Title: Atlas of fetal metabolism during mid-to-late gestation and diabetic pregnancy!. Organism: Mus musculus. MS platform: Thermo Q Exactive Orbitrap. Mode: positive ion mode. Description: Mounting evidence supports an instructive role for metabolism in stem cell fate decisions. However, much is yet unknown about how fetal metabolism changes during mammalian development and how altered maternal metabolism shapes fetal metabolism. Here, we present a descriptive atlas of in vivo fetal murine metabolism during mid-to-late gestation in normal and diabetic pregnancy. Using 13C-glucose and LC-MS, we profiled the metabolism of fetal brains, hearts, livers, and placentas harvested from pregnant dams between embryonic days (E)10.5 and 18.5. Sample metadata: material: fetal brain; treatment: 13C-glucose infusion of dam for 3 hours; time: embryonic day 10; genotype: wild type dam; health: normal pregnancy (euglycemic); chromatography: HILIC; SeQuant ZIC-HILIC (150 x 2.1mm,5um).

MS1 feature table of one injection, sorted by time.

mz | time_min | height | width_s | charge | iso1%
212.011 | 2.70 | 7.8e4 | 25 | - | -
212.105 | 2.70 | 5.5e4 | 31 | - | -
170.092 | 2.70 | 4.8e4 | 34 | - | -
283.153 | 2.70 | 4.5e4 | 19 | - | -
250.093 | 2.70 | 4.3e4 | 28 | - | -
191.111 | 2.70 | 3.5e4 | 41 | - | -
185.098 | 2.70 | 3.5e4 | 34 | - | -
155.081 | 2.70 | 3.3e4 | 32 | - | -
143.070 | 2.70 | 3.1e4 | 34 | - | -
179.063 | 2.70 | 3.1e4 | 159 | - | -
583.254 | 2.70 | 2.5e4 | 22 | - | -
147.076 | 2.75 | 5.9e4 | 32 | - | -
166.107 | 2.75 | 5.6e4 | 50 | - | -
304.299 | 2.75 | 4.5e4 | 34 | - | -
97.040 | 2.75 | 3.0e4 | 25 | - | -
216.066 | 2.75 | 2.5e4 | 44 | - | -
309.326 | 2.80 | 1.4e5 | 50 | - | -
212.063 | 2.80 | 7.7e4 | 25 | - | -
262.024 | 2.80 | 6.8e4 | 44 | - | -
188.092 | 2.80 | 5.3e4 | 66 | - | -
176.092 | 2.80 | 4.9e4 | 134 | - | -
232.117 | 2.80 | 3.6e4 | 25 | - | -
291.191 | 2.80 | 3.5e4 | 44 | - | -
175.050 | 2.85 | 9.9e4 | 50 | - | -
212.175 | 2.85 | 9.6e4 | 25 | - | -
212.084 | 2.85 | 7.1e4 | 16 | - | -
146.027 | 2.85 | 7.0e4 | 47 | - | -
138.055 | 2.85 | 4.0e4 | 54 | - | -
252.109 | 2.85 | 2.7e4 | 25 | - | -
211.144 | 2.85 | 2.1e4 | 54 | - | -
254.160 | 2.85 | 1.8e4 | 19 | - | -
218.102 | 2.85 | 1.8e4 | 25 | - | -
232.166 | 2.85 | 1.8e4 | 28 | - | -
282.406 | 2.90 | 1.8e5 | 19 | - | -
148.133 | 2.90 | 1.0e5 | 38 | - | -
380.086 | 2.90 | 9.2e4 | 53 | - | -
236.167 | 2.90 | 8.1e4 | 47 | - | -
317.148 | 2.90 | 5.8e4 | 54 | - | -
189.123 | 2.90 | 5.1e4 | 57 | - | -
232.249 | 2.90 | 3.3e4 | 28 | - | -
245.149 | 2.90 | 2.7e4 | 115 | - | -
196.118 | 2.90 | 2.6e4 | 31 | - | -
232.142 | 2.90 | 2.5e4 | 38 | - | -
280.389 | 2.90 | 2.4e4 | 22 | - | -
637.303 | 2.90 | 1.7e4 | 19 | - | -
124.039 | 2.96 | 7.0e4 | 50 | - | -
261.121 | 2.96 | 5.7e4 | 92 | - | -
240.102 | 2.96 | 5.5e4 | 38 | - | -
213.094 | 2.96 | 4.9e4 | 59 | - | -
118.123 | 2.96 | 3.2e4 | 32 | - | -
286.103 | 2.96 | 3.1e4 | 35 | - | -
318.153 | 2.96 | 2.2e4 | 51 | - | -
143.081 | 2.96 | 2.1e4 | 121 | - | -
262.092 | 2.96 | 2.1e4 | 38 | - | -
128.954 | 2.96 | 1.6e4 | 60 | - | -
281.295 | 3.01 | 1.2e5 | 44 | - | -
282.157 | 3.01 | 1.1e5 | 28 | - | -
168.065 | 3.01 | 9.4e4 | 32 | - | -
168.102 | 3.01 | 4.7e4 | 41 | - | -
229.082 | 3.01 | 2.8e4 | 32 | - | -
241.105 | 3.01 | 2.6e4 | 32 | - | -
256.059 | 3.01 | 2.3e4 | 79 | - | -
147.101 | 3.01 | 1.8e4 | 112 | - | -
348.237 | 3.01 | 1.6e4 | 19 | - | -
170.081 | 3.06 | 1.2e5 | 54 | - | -
283.103 | 3.06 | 5.7e4 | 41 | - | -
219.018 | 3.06 | 5.4e4 | 45 | - | -
163.050 | 3.06 | 3.1e4 | 41 | - | -
232.060 | 3.06 | 3.0e4 | 38 | - | -
462.378 | 3.06 | 2.8e4 | 41 | - | -
280.140 | 3.06 | 2.4e4 | 19 | - | -
260.160 | 3.06 | 2.3e4 | 45 | - | -
269.160 | 3.06 | 2.0e4 | 28 | - | -
104.043 | 3.06 | 2.0e4 | 143 | - | -
169.061 | 3.06 | 1.6e4 | 38 | - | -
280.162 | 3.06 | 1.5e4 | 64 | - | -
302.084 | 3.06 | 1.5e4 | 25 | - | -
312.130 | 3.12 | 2.6e4 | 35 | - | -
196.094 | 3.12 | 2.3e4 | 32 | - | -
171.054 | 3.12 | 1.4e4 | 32 | - | -
140.034 | 3.17 | 9.6e4 | 35 | - | -
150.112 | 3.17 | 5.8e4 | 51 | - | -
139.075 | 3.17 | 4.4e4 | 63 | - | -
206.067 | 3.17 | 2.6e4 | 57 | - | -
230.085 | 3.17 | 2.4e4 | 38 | - | -
151.061 | 3.17 | 2.3e4 | 41 | - | -
203.102 | 3.17 | 2.3e4 | 67 | - | -
138.091 | 3.17 | 1.7e4 | 38 | - | -
223.096 | 3.17 | 1.6e4 | 86 | - | -
208.118 | 3.17 | 1.6e4 | 45 | - | -
245.059 | 3.17 | 1.5e4 | 28 | - | -
115.076 | 3.17 | 1.5e4 | 51 | - | -
232.192 | 3.17 | 1.3e4 | 29 | - | -
116.071 | 3.22 | 8.5e4 | 82 | - | -
206.081 | 3.22 | 4.4e4 | 32 | - | -
219.134 | 3.22 | 3.4e4 | 47 | - | -
189.148 | 3.22 | 2.4e4 | 111 | - | -
236.091 | 3.22 | 1.9e4 | 38 | - | -
232.145 | 3.22 | 1.9e4 | 32 | - | -
150.120 | 3.22 | 1.7e4 | 118 | - | -
172.043 | 3.22 | 1.4e4 | 22 | - | -
180.044 | 3.22 | 1.4e4 | 32 | - | -
212.013 | 3.27 | 1.0e5 | 67 | - | -
190.050 | 3.27 | 4.5e4 | 92 | - | -
113.035 | 3.27 | 4.4e4 | 41 | - | -
228.268 | 3.27 | 3.7e4 | 58 | - | -
221.015 | 3.27 | 2.2e4 | 35 | - | -
223.108 | 3.27 | 1.9e4 | 35 | - | -
225.123 | 3.27 | 1.6e4 | 83 | - | -
271.274 | 3.32 | 4.6e4 | 58 | - | -
180.102 | 3.32 | 2.6e4 | 73 | - | -
238.093 | 3.32 | 2.3e4 | 38 | - | -
401.247 | 3.32 | 2.1e4 | 128 | - | -
282.230 | 3.32 | 2.0e4 | 16 | - | -
232.118 | 3.32 | 1.8e4 | 54 | - | -
271.114 | 3.38 | 1.0e5 | 38 | - | -
273.120 | 3.38 | 5.7e4 | 42 | 1 | 30
184.097 | 3.38 | 5.2e4 | 61 | - | -
453.187 | 3.38 | 3.5e4 | 57 | - | -
434.038 | 3.38 | 2.1e4 | 79 | - | -
220.103 | 3.38 | 1.6e4 | 39 | - | -
113.060 | 3.38 | 1.4e4 | 61 | - | -
202.107 | 3.43 | 1.3e5 | 61 | 1 | 13
258.073 | 3.43 | 6.3e4 | 48 | - | -
479.191 | 3.43 | 5.5e4 | 45 | 1 | 32
246.114 | 3.43 | 4.5e4 | 51 | - | -
212.063 | 3.43 | 4.4e4 | 22 | - | -
220.084 | 3.43 | 4.2e4 | 51 | - | -
272.117 | 3.43 | 4.1e4 | 38 | - | -
324.091 | 3.43 | 4.1e4 | 45 | - | -
220.109 | 3.43 | 4.0e4 | 54 | - | -
221.115 | 3.43 | 2.6e4 | 42 | - | -
269.101 | 3.43 | 2.1e4 | 39 | - | -
156.029 | 3.43 | 1.6e4 | 74 | - | -
220.162 | 3.43 | 1.5e4 | 32 | - | -
261.028 | 3.43 | 1.5e4 | 41 | - | -
396.915 | 3.43 | 1.5e4 | 42 | - | -
192.167 | 3.43 | 1.4e4 | 86 | - | -
227.211 | 3.43 | 1.1e4 | 16 | - | -
323.181 | 3.48 | 1.2e5 | 51 | 1 | 17
165.086 | 3.48 | 2.6e4 | 38 | - | -
461.210 | 3.48 | 2.3e4 | 32 | - | -
390.223 | 3.48 | 1.9e4 | 42 | - | -
262.193 | 3.48 | 1.8e4 | 45 | - | -
133.079 | 3.48 | 1.7e4 | 112 | - | -
372.077 | 3.48 | 1.4e4 | 23 | - | -
118.051 | 3.48 | 1.2e4 | 26 | - | -
231.116 | 3.48 | 1.2e4 | 29 | - | -
213.112 | 3.48 | 9.3e3 | 19 | - | -
258.108 | 3.54 | 1.3e5 | 42 | 1 | 12
220.031 | 3.54 | 6.8e4 | 48 | - | -
139.050 | 3.54 | 6.2e4 | 95 | - | -
200.092 | 3.54 | 5.2e4 | 61 | - | -
220.153 | 3.54 | 4.8e4 | 48 | - | -
220.207 | 3.54 | 3.4e4 | 41 | - | -
217.082 | 3.54 | 2.5e4 | 61 | - | -
97.040 | 3.54 | 2.4e4 | 26 | - | -
332.185 | 3.54 | 2.0e4 | 105 | - | -
464.205 | 3.54 | 1.9e4 | 48 | - | -
151.086 | 3.54 | 1.4e4 | 45 | - | -
346.073 | 3.54 | 1.1e4 | 23 | - | -
98.023 | 3.54 | 1.1e4 | 13 | - | -
243.137 | 3.54 | 1.1e4 | 42 | - | -
270.181 | 3.54 | 1.0e4 | 26 | - | -
400.887 | 3.54 | 9.9e3 | 19 | - | -
220.129 | 3.59 | 4.2e4 | 45 | - | -
200.164 | 3.59 | 3.6e4 | 48 | - | -
182.056 | 3.59 | 2.9e4 | 51 | - | -
135.076 | 3.59 | 2.6e4 | 48 | - | -
136.066 | 3.59 | 2.2e4 | 26 | - | -
195.065 | 3.59 | 1.2e4 | 51 | - | -
265.175 | 3.59 | 1.1e4 | 26 | - | -
240.071 | 3.59 | 1.1e4 | 26 | - | -
114.055 | 3.65 | 5.9e4 | 26 | - | -
220.081 | 3.65 | 5.2e4 | 35 | - | -
220.202 | 3.65 | 5.2e4 | 35 | - | -
136.103 | 3.65 | 4.0e4 | 16 | - | -
167.045 | 3.65 | 2.8e4 | 42 | - | -
242.112 | 3.65 | 2.4e4 | 35 | - | -
127.016 | 3.65 | 2.1e4 | 32 | - | -
276.126 | 3.65 | 2.1e4 | 67 | - | -
175.108 | 3.65 | 1.8e4 | 77 | - | -
137.059 | 3.70 | 7.8e4 | 32 | - | -
155.045 | 3.70 | 5.2e4 | 41 | - | -
347.149 | 3.70 | 3.7e4 | 32 | - | -
192.086 | 3.70 | 3.5e4 | 45 | - | -
355.172 | 3.70 | 3.0e4 | 26 | - | -
186.076 | 3.70 | 2.3e4 | 79 | - | -
178.053 | 3.70 | 2.1e4 | 45 | - | -
182.048 | 3.70 | 1.8e4 | 48 | - | -
303.133 | 3.70 | 1.8e4 | 45 | - | -
180.086 | 3.70 | 1.8e4 | 45 | - | -
236.113 | 3.70 | 1.6e4 | 73 | - | -
191.048 | 3.70 | 1.6e4 | 32 | - | -
173.092 | 3.70 | 1.5e4 | 67 | - | -
293.258 | 3.70 | 1.4e4 | 13 | - | -
164.083 | 3.70 | 1.2e4 | 26 | - | -
284.196 | 3.70 | 1.2e4 | 42 | - | -
258.170 | 3.75 | 2.5e5 | 23 | 1 | 13
90.055 | 3.75 | 6.1e4 | 48 | - | -
182.102 | 3.75 | 3.1e4 | 70 | - | -
255.144 | 3.75 | 2.0e4 | 48 | - | -
213.052 | 3.75 | 1.9e4 | 26 | - | -
220.074 | 3.75 | 1.4e4 | 26 | - | -
308.090 | 3.75 | 1.3e4 | 29 | - | -
225.134 | 3.75 | 1.1e4 | 32 | - | -
215.139 | 3.81 | 7.8e4 | 64 | - | -
136.079 | 3.81 | 4.6e4 | 35 | - | -
168.032 | 3.81 | 4.6e4 | 35 | - | -
115.087 | 3.81 | 3.3e4 | 22 | - | -
114.034 | 3.81 | 2.4e4 | 16 | - | -
300.120 | 3.81 | 1.9e4 | 45 | - | -
165.076 | 3.81 | 1.3e4 | 42 | - | -
190.014 | 3.81 | 1.3e4 | 22 | - | -
434.333 | 3.81 | 1.1e4 | 22 | - | -
144.065 | 3.86 | 2.5e5 | 51 | 1 | 10
142.086 | 3.86 | 1.1e5 | 55 | - | -
325.153 | 3.86 | 3.0e4 | 29 | - | -
171.076 | 3.86 | 2.7e4 | 51 | - | -
114.080 | 3.86 | 2.4e4 | 29 | - | -
234.982 | 3.86 | 2.2e4 | 32 | - | -
100.112 | 3.86 | 2.1e4 | 108 | - | -
136.049 | 3.86 | 1.6e4 | 57 | - | -
125.060 | 3.86 | 1.5e4 | 32 | - | -
122.060 | 3.86 | 1.4e4 | 84 | - | -
274.273 | 3.86 | 9.5e3 | 38 | - | -
200.237 | 3.91 | 1.4e5 | 35 | 1 | 15
166.107 | 3.91 | 6.9e4 | 16 | - | -
313.175 | 3.91 | 4.8e4 | 287 | - | -
199.156 | 3.91 | 2.3e4 | 26 | - | -
218.102 | 3.91 | 2.0e4 | 80 | - | -
277.199 | 3.91 | 1.7e4 | 185 | - | -
246.144 | 3.91 | 1.7e4 | 64 | - | -
117.066 | 3.91 | 1.5e4 | 74 | - | -
205.118 | 3.91 | 1.4e4 | 32 | - | -
215.102 | 3.91 | 1.4e4 | 67 | - | -
181.053 | 3.91 | 1.4e4 | 16 | - | -
99.056 | 3.91 | 1.2e4 | 42 | - | -
384.220 | 3.91 | 1.1e4 | 48 | - | -
166.073 | 3.97 | 1.8e5 | 41 | 1 | 13
237.087 | 3.97 | 1.5e5 | 25 | - | -
166.029 | 3.97 | 1.4e5 | 19 | 1 | 17
226.082 | 3.97 | 1.1e5 | 35 | - | -
276.180 | 3.97 | 9.9e4 | 54 | 1 | 19
385.196 | 3.97 | 5.8e4 | 25 | - | -
101.071 | 3.97 | 3.5e4 | 191 | - | -
148.133 | 3.97 | 3.2e4 | 19 | - | -
166.100 | 3.97 | 2.7e4 | 13 | - | -
288.091 | 3.97 | 2.0e4 | 28 | - | -
115.063 | 3.97 | 2.0e4 | 32 | - | -
253.093 | 3.97 | 1.9e4 | 32 | - | -
156.065 | 3.97 | 1.5e4 | 61 | - | -
377.173 | 4.02 | 2.5e5 | 25 | 1 | 17
166.061 | 4.02 | 1.6e5 | 22 | 1 | 13
114.055 | 4.02 | 1.6e5 | 28 | 1 | 7
166.079 | 4.02 | 1.1e5 | 28 | - | -
166.080 | 4.02 | 1.1e5 | 25 | - | -
212.059 | 4.02 | 1.0e5 | 48 | - | -
404.217 | 4.02 | 8.2e4 | 28 | 1 | 26
331.164 | 4.02 | 7.3e4 | 19 | - | -
212.087 | 4.02 | 7.0e4 | 93 | - | -
149.060 | 4.02 | 4.7e4 | 28 | - | -
166.057 | 4.02 | 4.7e4 | 25 | - | -
149.081 | 4.02 | 4.5e4 | 35 | - | -
103.055 | 4.02 | 4.5e4 | 25 | - | -
166.113 | 4.02 | 4.3e4 | 22 | - | -
166.077 | 4.02 | 4.0e4 | 25 | - | -
152.037 | 4.02 | 3.9e4 | 38 | - | -
166.116 | 4.02 | 3.7e4 | 25 | - | -
447.358 | 4.02 | 3.0e4 | 22 | - | -
336.192 | 4.02 | 2.9e4 | 45 | - | -
212.054 | 4.02 | 2.7e4 | 79 | - | -
259.069 | 4.02 | 2.4e4 | 22 | - | -
143.118 | 4.02 | 2.3e4 | 32 | - | -
152.057 | 4.02 | 2.2e4 | 41 | - | -
212.074 | 4.02 | 2.1e4 | 87 | - | -
269.149 | 4.02 | 2.0e4 | 22 | - | -
472.180 | 4.02 | 2.0e4 | 13 | - | -
400.160 | 4.02 | 2.0e4 | 35 | - | -
207.113 | 4.02 | 1.7e4 | 22 | - | -
210.114 | 4.02 | 1.7e4 | 19 | - | -
212.070 | 4.02 | 1.6e4 | 45 | - | -
254.123 | 4.02 | 1.6e4 | 32 | - | -
144.081 | 4.02 | 1.4e4 | 22 | - | -
332.169 | 4.07 | 2.0e5 | 22 | 1 | 15
160.097 | 4.07 | 1.7e5 | 58 | 1 | 8
212.128 | 4.07 | 1.2e5 | 51 | - | -
298.114 | 4.07 | 1.0e5 | 45 | 1 | 16
188.068 | 4.07 | 6.5e4 | 31 | - | -
210.050 | 4.07 | 6.0e4 | 31 | - | -
167.083 | 4.07 | 4.6e4 | 28 | - | -
198.133 | 4.07 | 3.5e4 | 25 | - | -
237.196 | 4.07 | 3.2e4 | 262 | - | -
131.049 | 4.07 | 2.7e4 | 25 | - | -
190.086 | 4.07 | 2.6e4 | 28 | - | -
171.137 | 4.07 | 2.5e4 | 48 | - | -
244.063 | 4.07 | 2.3e4 | 22 | - | -
136.105 | 4.07 | 1.9e4 | 38 | - | -
242.158 | 4.07 | 1.7e4 | 83 | - | -
189.087 | 4.07 | 1.6e4 | 48 | - | -
202.014 | 4.07 | 1.6e4 | 22 | - | -
91.054 | 4.07 | 1.6e4 | 22 | - | -
77.038 | 4.07 | 1.4e4 | 16 | - | -
104.082 | 4.07 | 1.4e4 | 64 | - | -
548.295 | 4.07 | 1.3e4 | 13 | - | -
131.107 | 4.07 | 1.2e4 | 57 | - | -
240.170 | 4.07 | 1.1e4 | 19 | - | -
180.032 | 4.12 | 2.1e5 | 31 | - | -
166.144 | 4.12 | 2.0e5 | 19 | 1 | 12
166.064 | 4.12 | 1.1e5 | 31 | 1 | 19
212.178 | 4.12 | 1.0e5 | 28 | - | -
270.154 | 4.12 | 6.8e4 | 35 | - | -
526.217 | 4.12 | 4.0e4 | 25 | 1 | 32
302.138 | 4.12 | 3.9e4 | 57 | - | -
324.128 | 4.12 | 3.1e4 | 31 | - | -
328.176 | 4.12 | 3.0e4 | 22 | - | -
185.057 | 4.12 | 2.7e4 | 42 | - | -
212.149 | 4.12 | 2.4e4 | 51 | - | -
150.076 | 4.12 | 2.1e4 | 28 | - | -
120.116 | 4.12 | 1.7e4 | 19 | - | -
120.046 | 4.12 | 1.6e4 | 22 | - | -
294.154 | 4.12 | 1.5e4 | 31 | - | -
131.070 | 4.12 | 1.4e4 | 25 | - | -
171.172 | 4.12 | 1.4e4 | 45 | - | -
258.080 | 4.18 | 1.5e5 | 26 | - | -
302.159 | 4.18 | 7.7e4 | 19 | - | -
101.060 | 4.18 | 7.7e4 | 26 | - | -
137.098 | 4.18 | 3.5e4 | 16 | - | -
205.047 | 4.18 | 3.5e4 | 61 | - | -
446.218 | 4.18 | 3.5e4 | 16 | - | -
406.132 | 4.18 | 3.4e4 | 16 | - | -
168.123 | 4.18 | 3.3e4 | 32 | - | -
255.134 | 4.18 | 3.1e4 | 22 | - | -
280.143 | 4.18 | 2.6e4 | 19 | - | -
71.050 | 4.18 | 2.5e4 | 19 | - | -
329.083 | 4.18 | 2.3e4 | 32 | - | -
83.050 | 4.18 | 2.0e4 | 16 | - | -
421.137 | 4.18 | 1.3e4 | 22 | - | -
241.128 | 4.18 | 9.4e3 | 19 | - | -
159.063 | 4.23 | 1.9e5 | 22 | - | -
298.166 | 4.23 | 1.1e5 | 22 | - | -
164.037 | 4.23 | 1.0e5 | 36 | - | -
281.140 | 4.23 | 9.7e4 | 22 | - | -
252.124 | 4.23 | 8.3e4 | 22 | 1 | 29
254.140 | 4.23 | 4.3e4 | 19 | - | -
257.084 | 4.23 | 3.7e4 | 26 | - | -
384.202 | 4.23 | 3.0e4 | 19 | - | -
297.170 | 4.23 | 3.0e4 | 16 | - | -
303.121 | 4.23 | 2.3e4 | 23 | - | -
251.128 | 4.23 | 2.1e4 | 22 | - | -
263.036 | 4.23 | 1.8e4 | 26 | - | -
302.125 | 4.23 | 1.7e4 | 13 | - | -
402.139 | 4.23 | 1.4e4 | 16 | - | -
330.059 | 4.23 | 1.3e4 | 13 | - | -
212.014 | 4.28 | 1.2e5 | 45 | - | -
166.050 | 4.28 | 3.5e4 | 29 | - | -
212.078 | 4.28 | 2.2e4 | 70 | - | -
88.054 | 4.28 | 2.0e4 | 13 | - | -
367.102 | 4.28 | 2.0e4 | 29 | - | -
207.080 | 4.28 | 1.4e4 | 26 | - | -
216.066 | 4.28 | 1.4e4 | 36 | - | -
104.059 | 4.28 | 1.3e4 | 44 | - | -
132.084 | 4.34 | 1.4e5 | 20 | - | -
174.076 | 4.34 | 8.0e4 | 36 | - | -
132.117 | 4.34 | 7.4e4 | 10 | - | -
212.125 | 4.34 | 6.3e4 | 16 | - | -
158.081 | 4.34 | 5.8e4 | 172 | - | -
129.102 | 4.34 | 4.2e4 | 17 | - | -
361.138 | 4.34 | 4.1e4 | 48 | - | -
137.038 | 4.34 | 3.9e4 | 29 | - | -
239.102 | 4.34 | 3.8e4 | 36 | - | -
365.095 | 4.34 | 2.8e4 | 39 | - | -
350.144 | 4.34 | 2.7e4 | 39 | - | -
274.175 | 4.34 | 2.2e4 | 96 | - | -
144.056 | 4.34 | 2.2e4 | 23 | - | -
144.083 | 4.34 | 1.8e4 | 23 | - | -
154.050 | 4.34 | 1.6e4 | 58 | - | -
171.053 | 4.34 | 1.4e4 | 33 | - | -
137.046 | 4.39 | 1.9e5 | 29 | 1 | 10
298.185 | 4.39 | 1.8e5 | 23 | 1 | 13
268.175 | 4.39 | 1.5e5 | 23 | 1 | 11
262.164 | 4.39 | 9.4e4 | 42 | - | -
212.084 | 4.39 | 8.7e4 | 182 | - | -
212.010 | 4.39 | 7.9e4 | 16 | - | -
212.112 | 4.39 | 5.5e4 | 16 | - | -
148.097 | 4.39 | 4.8e4 | 32 | - | -
573.173 | 4.39 | 3.8e4 | 42 | - | -
492.233 | 4.39 | 3.8e4 | 16 | - | -
412.234 | 4.39 | 3.8e4 | 20 | - | -
372.148 | 4.39 | 3.5e4 | 23 | - | -
115.123 | 4.39 | 2.4e4 | 90 | - | -
366.098 | 4.39 | 1.4e4 | 23 | - | -
224.128 | 4.39 | 1.3e4 | 20 | - | -
132.118 | 4.45 | 1.7e5 | 17 | - | -
200.176 | 4.45 | 1.7e5 | 17 | 1 | 12
193.095 | 4.45 | 1.3e5 | 80 | - | -
132.106 | 4.45 | 1.3e5 | 39 | - | -
268.140 | 4.45 | 4.4e4 | 30 | - | -
227.139 | 4.45 | 3.5e4 | 55 | - | -
173.128 | 4.45 | 3.4e4 | 65 | - | -
